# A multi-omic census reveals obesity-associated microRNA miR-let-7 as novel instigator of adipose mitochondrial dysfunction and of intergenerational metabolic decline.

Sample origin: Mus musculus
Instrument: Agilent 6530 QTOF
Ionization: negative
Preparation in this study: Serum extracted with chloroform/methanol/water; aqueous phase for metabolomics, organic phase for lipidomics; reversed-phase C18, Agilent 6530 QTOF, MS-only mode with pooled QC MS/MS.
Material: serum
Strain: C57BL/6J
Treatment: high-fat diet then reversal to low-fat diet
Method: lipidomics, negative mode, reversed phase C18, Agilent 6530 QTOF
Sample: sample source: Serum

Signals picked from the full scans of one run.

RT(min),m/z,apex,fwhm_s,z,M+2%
9.72,376.102,1.8e3,5,-,-
9.72,499.172,1.5e3,86,-,-
9.72,159.114,1.2e3,18,-,-
9.72,171.098,1.1e3,4,-,-
9.73,253.036,1.8e3,14,-,-
9.73,499.038,1.3e3,15,-,-
9.74,766.729,2.2e3,8,1,29
9.74,423.137,1.5e3,26,-,-
9.75,810.754,2.3e3,9,1,-
9.75,983.013,1.5e3,5,-,-
9.75,441.254,1.1e3,9,-,-
9.76,203.031,1.9e3,28,-,-
9.76,750.733,1.7e3,10,1,-
9.76,864.734,1.3e3,5,-,-
9.77,307.031,1.7e3,24,-,-
9.77,401.142,1.3e3,12,-,-
9.77,786.710,1.1e3,9,1,64
9.77,811.752,1.1e3,8,-,-
9.77,308.002,1.1e3,9,-,-
9.77,390.004,1.5e3,22,-,-
9.78,325.187,1.4e3,18,-,-
9.79,221.002,2.1e3,35,-,-
9.79,297.085,1.7e3,28,-,-
9.79,489.288,1.5e3,27,-,-
9.79,379.091,1.3e3,2,-,-
9.80,447.026,1.6e3,9,-,-
9.80,364.980,1.5e3,41,-,-
9.81,421.157,1.7e3,6,-,-
9.81,219.012,1.5e3,10,-,-
9.81,454.122,1.4e3,7,-,-
9.81,472.006,1.1e3,12,-,-
9.82,240.982,1.4e3,8,-,-
9.82,337.234,1.7e3,39,-,-
9.82,397.228,1.2e3,25,-,-
9.83,560.994,1.6e3,65,-,-
9.83,367.004,1.4e3,6,-,-
9.84,321.005,2.7e3,53,-,-
9.84,291.202,2.2e3,92,-,-
9.84,284.992,1.1e3,4,-,-
9.85,353.209,1.7e3,14,-,-
9.85,381.231,1.1e3,14,-,-
9.86,383.177,1.6e3,35,-,-
9.86,375.183,1.5e3,8,-,-
9.86,581.031,1.2e3,7,-,-
9.87,465.019,1.1e3,4,-,-
9.88,400.149,2.9e3,120,-,-
9.88,269.249,1.1e3,18,-,-
9.88,379.089,1.1e3,3,-,-
9.89,529.026,1.2e3,3,-,-
9.89,467.307,1.1e3,17,-,-
9.90,307.029,1.5e3,5,-,-
9.90,466.312,1.4e3,16,-,-
9.90,390.008,1.4e3,8,-,-
9.91,403.126,1.3e3,31,-,-
9.92,297.085,1.5e3,3,-,-
9.92,130.948,1.4e3,84,-,-
9.92,282.974,1.2e3,4,-,-
9.93,217.126,2.7e3,6,-,-
9.93,478.993,1.5e3,17,-,-
9.93,240.984,1.2e3,4,-,-
9.93,274.967,1.2e3,23,-,-
9.94,447.034,2.2e3,16,-,-
9.94,745.009,1.1e3,4,-,-
9.95,983.013,1.6e3,2,-,-
9.95,155.031,1.6e3,10,-,-
9.95,792.861,1.2e3,12,-,-
9.95,234.980,1.2e3,19,-,-
9.96,101.004,2.2e3,15,-,-
9.96,401.138,1.3e3,53,-,-
9.96,311.170,1.2e3,6,-,-
9.96,456.999,3.3e3,305,1,-
9.96,367.003,1.4e3,6,-,-
9.96,745.002,1.2e3,4,-,-
9.97,731.015,1.5e3,33,-,-
9.97,489.284,1.3e3,9,-,-
9.97,827.000,1.2e3,88,-,-
9.98,160.063,1.2e3,34,-,-
10.00,341.114,2.2e3,142,-,-
10.00,441.001,1.9e3,25,-,-
10.00,364.981,1.4e3,9,-,-
10.00,454.121,1.4e3,59,-,-
10.00,1037.002,1.2e3,38,-,-
10.00,915.009,1.1e3,63,-,-
10.01,319.234,1.2e3,87,-,-
10.01,780.743,1.2e3,7,-,-
10.02,155.004,2.9e3,5,-,-
10.02,269.094,1.9e3,3,-,-
10.02,155.032,1.6e3,4,-,-
10.02,423.140,1.5e3,4,-,-
10.02,195.087,1.3e3,3,-,-
10.03,101.007,2.3e3,11,-,-
10.04,283.035,3.0e3,22,-,-
10.04,669.012,1.8e3,4,-,-
10.04,311.175,1.4e3,4,-,-
10.04,499.037,1.3e3,14,-,-
10.05,613.008,2.5e3,290,-,-
10.05,447.027,2.0e3,3,-,-
10.05,365.033,2.0e3,9,-,-
10.05,288.020,1.9e3,6,-,-
10.05,469.205,1.2e3,3,-,-
10.05,581.024,1.2e3,4,-,-
10.06,1020.886,2.1e3,7,1,-
10.06,605.005,1.5e3,55,-,-
10.06,390.008,1.3e3,9,-,-
10.06,179.063,1.4e3,15,-,-
10.06,146.974,1.2e3,28,-,-
10.06,397.229,1.2e3,10,-,-
10.07,403.121,1.3e3,9,-,-
10.08,288.015,1.7e3,4,-,-
10.08,225.027,1.7e3,5,-,-
10.08,219.008,1.7e3,14,-,-
10.08,181.071,1.3e3,4,-,-
10.08,487.307,1.3e3,36,-,-
10.08,227.204,1.1e3,29,-,-
10.08,381.229,1.1e3,14,-,-
10.09,240.982,1.7e3,11,-,-
10.09,581.031,1.6e3,15,-,-
10.09,282.979,1.5e3,25,-,-
10.09,202.039,1.4e3,8,-,-
10.09,553.034,1.2e3,11,-,-
10.10,421.161,1.7e3,20,-,-
10.10,489.289,1.4e3,7,-,-
10.11,1110.932,1.1e3,10,-,-
10.11,396.991,1.1e3,32,-,-
10.11,643.220,1.1e3,58,-,-
10.11,203.029,1.5e3,9,-,-
10.11,511.020,1.4e3,35,-,-
10.12,1046.903,2.0e3,7,1,-
10.12,447.036,1.9e3,4,-,-
10.12,602.979,1.7e3,31,-,-
10.12,155.031,1.6e3,5,-,-
10.12,1106.926,1.4e3,6,-,-
10.12,489.284,1.4e3,13,-,-
10.14,233.033,3.4e3,2,-,-
10.14,983.006,3.0e3,17,-,-
10.14,301.012,2.0e3,62,-,-
10.14,197.966,1.9e3,150,-,-
10.14,520.911,1.8e3,13,-,-
10.14,792.858,1.7e3,16,-,-
10.14,255.016,1.6e3,16,-,-
10.14,656.889,1.4e3,21,-,-
10.14,1079.978,1.4e3,63,-,-
10.14,303.004,1.3e3,23,-,-
10.14,382.131,1.1e3,7,-,-
10.15,628.023,2.2e3,90,-,-
10.15,307.029,1.3e3,5,-,-
10.15,467.309,1.2e3,19,-,-
10.17,101.005,2.5e3,6,-,-
10.17,113.075,2.5e3,14,-,-
10.17,159.080,2.0e3,44,-,-
10.17,299.147,1.5e3,3,-,-
10.17,465.020,1.2e3,5,-,-
10.18,155.009,2.9e3,4,-,-
10.18,284.992,1.2e3,6,-,-
10.18,397.229,1.2e3,17,-,-
10.19,279.238,2.4e3,6,-,-
10.19,375.182,1.3e3,16,-,-
10.19,611.015,1.2e3,5,-,-
10.19,192.963,1.1e3,19,-,-
10.20,471.031,1.3e3,14,-,-
10.20,472.008,1.3e3,27,-,-
10.20,248.964,3.0e3,46,-,-
10.20,225.024,1.9e3,13,-,-
10.20,219.007,1.5e3,4,-,-
10.20,308.001,1.3e3,8,-,-
10.20,403.120,1.2e3,17,-,-
10.20,274.967,1.2e3,14,-,-
10.21,387.242,1.3e3,5,-,-
10.21,146.977,1.1e3,9,-,-
10.22,288.020,2.0e3,9,-,-
10.22,219.011,1.6e3,19,-,-
10.22,239.001,1.4e3,13,-,-
10.23,794.760,1.8e3,8,-,-
10.23,240.101,1.6e3,28,-,-
10.23,745.007,1.1e3,15,-,-
10.23,467.308,1.1e3,17,-,-
10.24,466.312,1.3e3,21,-,-
10.24,949.006,1.2e3,54,-,-
10.25,422.134,3.2e3,260,-,-
10.25,353.211,1.7e3,4,-,-
10.25,225.998,1.2e3,4,-,-
10.25,553.031,1.1e3,4,-,-
10.26,382.136,1.1e3,28,-,-
10.27,217.126,2.4e3,10,-,-
10.27,387.198,1.9e3,5,-,-
10.27,174.005,1.7e3,57,-,-
10.27,892.827,1.3e3,11,1,-
10.28,202.042,1.2e3,4,-,-
10.30,731.015,1.5e3,18,-,-
10.30,396.987,1.1e3,3,-,-
10.30,139.012,1.1e3,7,-,-
10.30,745.016,1.1e3,7,-,-
10.30,113.074,2.5e3,11,-,-
10.30,469.207,1.3e3,11,-,-
10.30,181.073,1.3e3,21,-,-
10.30,772.999,1.2e3,48,-,-
10.31,449.004,2.3e3,44,-,-
10.31,441.005,1.7e3,11,-,-
10.32,520.970,1.9e3,55,-,-
10.32,401.142,1.2e3,5,-,-
10.32,421.165,1.2e3,5,-,-
10.32,663.021,1.1e3,7,-,-
10.33,511.020,1.2e3,16,-,-
10.33,374.023,1.2e3,11,-,-
10.33,430.160,1.1e3,30,-,-
10.34,359.000,2.2e3,31,-,-
10.34,297.087,1.8e3,51,-,-
10.35,365.034,2.1e3,18,-,-
10.35,367.004,1.4e3,5,-,-
10.35,226.002,1.2e3,6,-,-
10.35,465.015,1.3e3,7,-,-
10.35,239.004,1.3e3,4,-,-
10.35,269.248,1.2e3,23,-,-
10.36,101.003,2.1e3,13,-,-
10.36,441.002,1.8e3,30,-,-
10.36,311.171,1.6e3,9,-,-
10.37,695.008,2.0e3,152,-,-
10.37,240.983,1.8e3,28,-,-
10.37,195.089,1.2e3,11,-,-
10.37,325.188,1.1e3,14,-,-
10.38,401.138,1.3e3,23,-,-
10.39,635.026,1.1e3,17,-,-
10.39,159.114,1.2e3,4,-,-
10.40,225.027,1.6e3,3,-,-
10.40,663.012,1.1e3,4,-,-
10.40,151.003,1.1e3,12,-,-
10.40,493.024,1.1e3,11,-,-
10.41,155.008,3.1e3,10,-,-
10.41,485.014,2.0e3,5,-,-
10.41,783.029,1.4e3,6,-,-
10.42,217.126,2.4e3,3,-,-
10.42,375.182,1.5e3,17,-,-
10.42,504.134,1.2e3,83,-,-
10.42,308.001,1.1e3,9,-,-
10.43,447.029,2.4e3,25,1,-
10.43,288.021,2.0e3,2,-,-
10.43,745.011,1.2e3,5,-,-
10.43,241.219,1.1e3,24,-,-
10.44,390.006,1.5e3,15,-,-
10.44,465.019,1.2e3,11,-,-
10.44,337.229,1.2e3,8,-,-
10.44,373.202,1.1e3,2,-,-
10.44,146.973,1.5e3,6,-,-
10.44,464.140,1.2e3,29,-,-
10.44,1108.941,1.1e3,11,1,-
10.45,447.037,2.1e3,7,1,-
10.45,291.202,2.0e3,18,-,-
10.45,202.035,1.7e3,12,-,-
10.45,1048.924,1.5e3,9,1,-
10.45,547.019,1.1e3,25,-,-
10.46,469.210,1.3e3,6,-,-
10.46,792.861,1.1e3,13,-,-
10.47,364.981,1.7e3,18,-,-
10.47,529.023,1.3e3,16,-,-
10.47,195.085,1.1e3,7,-,-
10.47,906.846,1.1e3,13,1,-
10.48,288.017,2.1e3,14,-,-
10.48,421.160,1.5e3,6,-,-
10.48,415.309,1.4e3,84,-,-
10.49,305.219,3.2e3,42,-,-
10.49,151.002,1.3e3,56,-,-
10.49,227.203,1.1e3,8,-,-
10.49,284.270,1.3e3,33,-,-
10.50,311.171,1.3e3,4,-,-
10.50,192.965,1.1e3,8,-,-
10.51,203.031,1.8e3,16,-,-
10.51,203.105,1.2e3,22,-,-
10.52,379.090,1.2e3,9,-,-
10.52,181.075,1.1e3,4,-,-
10.53,225.024,1.8e3,14,-,-
10.53,319.233,1.1e3,14,-,-
10.54,383.177,1.7e3,20,-,-
10.54,299.147,1.4e3,4,-,-
10.54,240.104,1.4e3,5,-,-
10.54,390.005,1.3e3,4,-,-
10.54,472.012,1.2e3,15,-,-
10.54,219.011,1.4e3,12,-,-
10.54,865.021,1.1e3,10,-,-
10.55,113.075,2.4e3,8,-,-
10.55,511.352,1.7e3,133,1,-
10.55,772.994,1.2e3,5,-,-
10.56,303.004,1.3e3,54,-,-
10.56,157.090,1.2e3,6,-,-
10.57,182.993,1.4e3,78,-,-
10.57,282.976,1.4e3,20,-,-
10.58,307.032,1.9e3,43,-,-
10.58,203.033,1.7e3,9,-,-
10.58,356.969,1.6e3,88,-,-
10.58,403.123,1.3e3,29,-,-
10.58,611.024,1.2e3,7,-,-
10.59,827.002,1.1e3,21,-,-
10.59,155.006,3.0e3,25,-,-
10.59,364.980,1.9e3,5,-,-
10.59,341.112,1.9e3,6,-,-
10.59,256.241,1.6e3,8,-,-
10.59,301.009,1.3e3,6,-,-
10.59,192.963,1.3e3,19,-,-
10.60,101.005,2.4e3,12,-,-
10.60,511.018,1.2e3,6,-,-
10.61,195.088,1.2e3,4,-,-
10.61,629.015,1.1e3,15,-,-
10.61,146.972,1.1e3,5,-,-
10.63,482.154,1.6e3,66,-,-
10.63,363.253,1.1e3,28,-,-
10.64,221.004,1.7e3,26,-,-
10.64,806.997,1.4e3,69,-,-
10.64,340.128,1.4e3,35,-,-
10.64,635.027,1.4e3,19,-,-
10.64,822.790,1.4e3,7,-,-
10.64,219.008,1.3e3,6,-,-
10.65,233.033,1.5e3,40,-,-
10.66,920.869,1.8e3,11,1,36
10.66,181.073,1.2e3,4,-,-
10.67,649.018,1.8e3,5,-,-
10.67,146.978,1.2e3,7,-,-
10.67,813.011,1.2e3,59,-,-
10.67,717.022,1.1e3,26,-,-
10.68,253.035,2.2e3,61,-,-
10.68,307.029,1.5e3,4,-,-
10.69,447.036,2.4e3,9,-,-
10.69,531.011,1.7e3,5,-,-
10.69,687.006,1.6e3,71,-,-
10.70,358.999,1.9e3,5,-,-
10.70,202.040,1.7e3,6,-,-
10.70,529.019,1.3e3,5,-,-
10.70,269.245,1.1e3,3,-,-
10.71,299.147,1.6e3,6,-,-
10.71,581.032,1.4e3,16,-,-
10.71,946.892,1.2e3,6,-,-
10.72,423.132,1.3e3,5,-,-
10.72,139.010,1.3e3,50,-,-
10.73,341.114,2.1e3,37,-,-
10.73,198.978,1.8e3,32,-,-
10.73,282.981,1.3e3,4,-,-
10.73,608.994,2.2e3,93,-,-
10.73,375.183,1.5e3,6,-,-
10.73,745.009,1.4e3,17,-,-
10.74,217.126,2.6e3,16,-,-
10.74,421.161,1.7e3,24,-,-
10.74,151.005,1.1e3,4,-,-
10.75,179.060,1.7e3,49,-,-
10.75,240.100,1.7e3,20,-,-
10.75,337.232,1.3e3,19,-,-
10.75,622.007,1.1e3,29,-,-
10.76,449.007,2.2e3,43,-,-
10.76,381.228,1.4e3,7,-,-
10.76,422.999,1.3e3,91,-,-
10.77,301.014,1.7e3,22,-,-
10.78,732.993,1.1e3,24,-,-
10.78,383.177,1.8e3,27,-,-
10.78,389.032,1.6e3,30,-,-
10.78,472.008,1.5e3,39,-,-
10.78,553.030,1.2e3,27,-,-
10.78,875.006,1.1e3,20,-,-
10.79,155.032,1.7e3,10,-,-
10.79,367.010,1.5e3,4,-,-
10.80,520.973,1.8e3,5,-,-
10.80,663.027,1.2e3,13,-,-
10.80,274.967,1.1e3,5,-,-
10.81,130.948,1.6e3,20,-,-
10.81,239.000,1.4e3,12,-,-
10.81,142.120,1.2e3,8,-,-
10.81,138.025,1.1e3,19,-,-
10.82,523.005,1.7e3,112,-,-
10.82,966.854,1.2e3,7,1,-
10.83,288.015,2.1e3,8,-,-
10.83,146.974,1.4e3,21,-,-
10.83,202.031,1.3e3,6,-,-
10.83,813.016,1.2e3,15,-,-
10.84,101.001,2.0e3,12,-,-
10.84,195.085,1.3e3,3,-,-
10.84,934.879,1.2e3,7,1,-
10.84,192.964,1.1e3,9,-,-
10.85,531.010,1.7e3,14,-,-
10.85,867.012,1.6e3,5,1,-
10.85,958.972,1.2e3,110,-,-
10.85,480.986,1.1e3,7,-,-
10.85,379.091,1.1e3,20,-,-
10.86,381.233,1.1e3,7,-,-
10.86,269.246,1.1e3,13,-,-
10.86,454.121,1.1e3,17,-,-
10.88,447.030,2.5e3,28,-,-
10.88,827.000,1.1e3,12,-,-
10.88,520.968,2.0e3,32,-,-
10.89,253.036,2.1e3,24,-,-
10.89,948.988,1.1e3,4,-,-
10.90,227.205,1.2e3,25,-,-
10.90,915.011,1.2e3,51,-,-
10.91,101.005,2.1e3,3,-,-
10.91,102.935,1.5e3,30,-,-
10.92,745.009,1.2e3,13,-,-
10.92,363.254,1.2e3,16,-,-
10.92,793.005,1.1e3,29,-,-
10.93,464.136,1.3e3,16,-,-
10.93,839.023,1.1e3,67,-,-
10.94,766.983,1.5e3,100,-,-
10.94,169.068,1.2e3,3,-,-
10.95,299.146,1.6e3,12,-,-
10.95,225.999,1.5e3,26,-,-
10.95,181.071,1.2e3,3,-,-
